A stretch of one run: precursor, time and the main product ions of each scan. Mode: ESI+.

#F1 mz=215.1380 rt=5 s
[198.1214, 119]
[173.1199, 999]
[154.9703, 619]
[154.9265, 332]
[131.9557, 174]
[131.0752, 412]
[113.9457, 822]
[113.0289, 90]
[112.9172, 220]
[89.0317, 196]

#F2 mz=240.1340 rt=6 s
[240.1345, 999]
[198.1227, 43]
[198.0905, 48]
[180.9772, 30]
[149.0215, 48]
[138.9706, 18]
[127.0862, 480]
[114.0302, 22]
[85.0407, 271]
[84.0810, 21]

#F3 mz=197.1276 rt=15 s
[155.9676, 521]
[155.1093, 208]
[155.0750, 999]
[152.9233, 97]
[141.0844, 297]
[114.9425, 278]
[113.9464, 89]
[113.0660, 123]
[113.0308, 951]
[57.0720, 105]

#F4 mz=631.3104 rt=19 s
[631.3087, 999]
[622.7964, 129]
[613.2245, 155]
[477.2321, 132]
[433.2070, 376]
[389.1837, 170]
[299.1376, 153]
[217.1058, 456]
[173.0798, 263]
[155.0699, 258]

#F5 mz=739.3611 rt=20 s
[739.3607, 999]
[693.3318, 149]
[649.3049, 303]
[433.2075, 450]
[424.2054, 93]
[389.1794, 176]
[345.1534, 87]
[217.1067, 335]
[173.0802, 204]
[155.0699, 237]

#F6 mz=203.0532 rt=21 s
[203.0528, 239]
[120.9664, 999]
[104.9932, 35]

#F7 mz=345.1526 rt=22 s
[345.1521, 346]
[262.9829, 49]
[262.9247, 999]
[246.9502, 36]
[180.9655, 34]
[180.9213, 27]
[120.9666, 50]
[112.8954, 46]
[104.9912, 25]
[98.9192, 381]

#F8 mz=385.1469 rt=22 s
[302.9456, 989]
[286.9710, 378]
[284.9725, 302]
[220.9417, 694]
[218.9413, 69]
[204.9684, 205]
[202.9688, 200]
[138.9381, 999]
[136.9394, 108]
[122.9644, 64]

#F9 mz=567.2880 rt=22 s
[506.9379, 342]
[484.8967, 793]
[469.0124, 411]
[466.9615, 369]
[222.9860, 999]
[218.9409, 337]
[207.0160, 495]
[138.9373, 332]
[136.9400, 542]
[112.8970, 394]

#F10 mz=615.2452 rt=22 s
[615.2392, 999]
[597.2292, 336]
[532.9718, 136]
[524.1982, 146]
[450.9808, 293]
[315.1374, 120]
[294.8741, 93]
[286.9721, 214]
[276.9001, 104]
[238.9096, 85]

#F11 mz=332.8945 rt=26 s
[332.8932, 334]
[315.1822, 10]
[235.0596, 25]
[234.9166, 921]
[234.1776, 14]
[176.8788, 23]
[136.9394, 999]

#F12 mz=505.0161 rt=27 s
[505.0144, 999]
[503.4124, 16]
[460.9404, 16]
[445.0755, 23]
[444.9220, 21]
[395.0443, 164]
[285.0691, 42]
[187.0989, 76]
[176.8752, 20]
[172.9695, 14]

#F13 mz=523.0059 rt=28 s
[523.0048, 438]
[486.9009, 18]
[451.9688, 118]
[449.9462, 13]
[425.1349, 999]
[413.0648, 15]
[413.0345, 32]
[411.0402, 25]
[203.0920, 21]
[132.0541, 31]

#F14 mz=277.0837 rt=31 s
[277.0833, 999]
[221.1180, 40]
[217.0491, 79]
[216.9895, 39]
[203.1128, 43]
[196.0896, 37]
[158.9944, 50]
[157.0178, 183]
[112.8965, 112]
[98.9763, 160]

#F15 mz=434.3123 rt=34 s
[434.3105, 999]
[417.2182, 664]
[416.2101, 41]
[283.1388, 36]
[282.1381, 45]
[136.0825, 45]
[135.0821, 74]
[120.0884, 133]
[119.0858, 169]
[59.0635, 77]

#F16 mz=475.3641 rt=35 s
[475.3630, 999]
[419.2421, 11]
[415.2113, 47]
[376.2592, 672]
[302.1786, 17]
[275.1728, 17]
[100.1133, 34]
[89.1145, 20]
[88.1124, 98]
[59.0626, 19]

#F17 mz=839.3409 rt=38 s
[839.3483, 148]
[464.3669, 136]
[463.3650, 114]
[453.1662, 999]
[425.1384, 143]

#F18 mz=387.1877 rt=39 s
[387.1932, 866]
[331.1311, 999]
[275.0684, 122]
[231.0771, 64]
[227.0461, 31]
[181.0262, 13]
[175.0150, 419]
[121.0647, 20]
[105.0702, 133]
[83.0507, 21]

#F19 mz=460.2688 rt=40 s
[460.2688, 999]
[415.2114, 494]
[398.2374, 18]
[387.1917, 45]
[295.1187, 19]
[281.1274, 38]
[239.1302, 21]
[135.0793, 102]
[119.0871, 417]
[107.0974, 33]

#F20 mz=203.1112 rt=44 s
[203.1115, 354]
[143.0746, 64]
[143.0543, 607]
[143.0244, 170]
[141.0751, 84]
[120.9808, 59]
[111.0003, 75]
[101.9488, 36]
[101.0093, 759]
[82.9994, 999]

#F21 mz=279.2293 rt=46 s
[219.0915, 184]
[219.0537, 135]
[205.0861, 66]
[201.0459, 607]
[173.0488, 63]
[159.0328, 703]
[158.9962, 336]
[149.0234, 822]
[121.0277, 48]
[98.9757, 999]

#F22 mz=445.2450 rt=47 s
[445.2448, 999]
[428.9279, 25]
[428.9013, 130]
[428.8748, 61]
[428.3932, 63]
[381.3400, 47]
[325.1777, 33]
[318.9254, 65]
[186.1198, 17]
[59.0629, 145]

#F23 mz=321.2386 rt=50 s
[321.2391, 999]
[303.2368, 64]
[279.1719, 34]
[261.0269, 35]
[238.1587, 91]
[210.9564, 48]
[208.9480, 57]
[200.9729, 190]
[199.1694, 35]
[98.9857, 50]

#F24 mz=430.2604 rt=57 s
[430.2654, 596]
[333.2998, 77]
[102.1281, 21]
[98.9840, 31]
[88.1140, 999]

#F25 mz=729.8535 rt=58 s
[729.8539, 151]
[712.8226, 999]
[394.9236, 65]
[394.9080, 113]
[392.9096, 59]
[284.9394, 76]
[282.9491, 148]
[282.9325, 45]
[174.9743, 33]
[172.9750, 135]

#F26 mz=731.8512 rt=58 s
[731.8550, 233]
[714.8263, 999]
[396.9010, 53]
[394.9128, 110]
[392.9134, 48]
[286.9406, 16]
[284.9400, 70]
[282.9464, 60]
[174.9763, 23]
[172.9757, 98]

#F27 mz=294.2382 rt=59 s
[294.2405, 639]
[277.2401, 94]
[277.1746, 290]
[252.1651, 89]
[221.1168, 882]
[203.1204, 80]
[203.1063, 428]
[183.1176, 91]
[173.9628, 74]
[161.0956, 999]

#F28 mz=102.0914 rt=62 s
[102.0929, 679]
[74.1000, 17]
[60.0824, 92]
[60.0476, 999]
[58.0675, 23]

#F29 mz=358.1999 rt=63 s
[341.0925, 999]
[313.1742, 30]
[256.9941, 82]
[256.9632, 547]
[255.1640, 55]
[247.0609, 54]
[229.0458, 78]
[228.0972, 71]
[154.9317, 53]
[98.9723, 43]

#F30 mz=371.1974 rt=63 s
[355.0721, 428]
[315.1393, 302]
[268.2781, 458]
[268.2621, 999]
[181.1252, 115]
[175.0108, 300]
[129.0569, 684]
[111.0466, 90]
[101.0664, 86]
[59.0639, 617]

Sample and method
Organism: Homo sapiens
Material: plasma
Title: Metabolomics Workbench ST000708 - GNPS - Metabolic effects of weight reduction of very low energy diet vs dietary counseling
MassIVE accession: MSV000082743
